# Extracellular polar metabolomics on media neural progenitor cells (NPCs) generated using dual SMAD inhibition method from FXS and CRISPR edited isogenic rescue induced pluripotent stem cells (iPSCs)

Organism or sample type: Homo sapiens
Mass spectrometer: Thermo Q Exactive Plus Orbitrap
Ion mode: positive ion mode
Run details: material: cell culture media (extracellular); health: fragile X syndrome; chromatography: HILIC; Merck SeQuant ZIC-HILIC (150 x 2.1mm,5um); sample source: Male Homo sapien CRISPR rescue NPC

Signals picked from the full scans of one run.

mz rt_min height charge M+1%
178.133 5.18 1.9e5 - -
141.138 5.18 1.9e5 - -
149.128 5.18 1.8e5 - -
365.206 5.18 1.7e5 - -
460.274 5.18 1.7e5 - -
313.175 5.18 1.6e5 - -
383.217 5.18 1.6e5 - -
210.196 5.18 1.5e5 - -
168.113 5.18 1.5e5 - -
178.114 5.18 1.5e5 - -
161.128 5.18 1.5e5 - -
182.129 5.18 1.4e5 - -
128.082 5.18 1.4e5 - -
177.138 5.18 1.4e5 - -
167.154 5.18 1.3e5 - -
89.071 5.18 1.3e5 - -
192.138 5.18 1.2e5 - -
185.128 5.18 1.2e5 - -
149.082 5.18 1.2e5 - -
182.081 5.18 1.2e5 - -
182.092 5.18 1.1e5 - -
181.108 5.18 1.1e5 - -
175.108 5.18 1.1e5 - -
133.086 5.18 1.1e5 - -
267.144 5.18 1.0e5 - -
161.096 5.18 8.7e4 - -
184.144 5.18 8.5e4 - -
209.102 5.18 7.9e4 - -
245.149 5.18 7.9e4 - -
103.087 5.18 7.3e4 - -
130.123 5.21 4.5e5 - -
154.134 5.21 3.6e5 - -
203.175 5.21 3.6e5 - -
157.097 5.21 3.2e5 - -
84.081 5.21 2.7e5 - -
201.123 5.21 2.6e5 - -
142.050 5.21 2.3e5 - -
120.102 5.21 2.1e5 - -
223.165 5.21 1.5e5 - -
203.102 5.21 1.2e5 - -
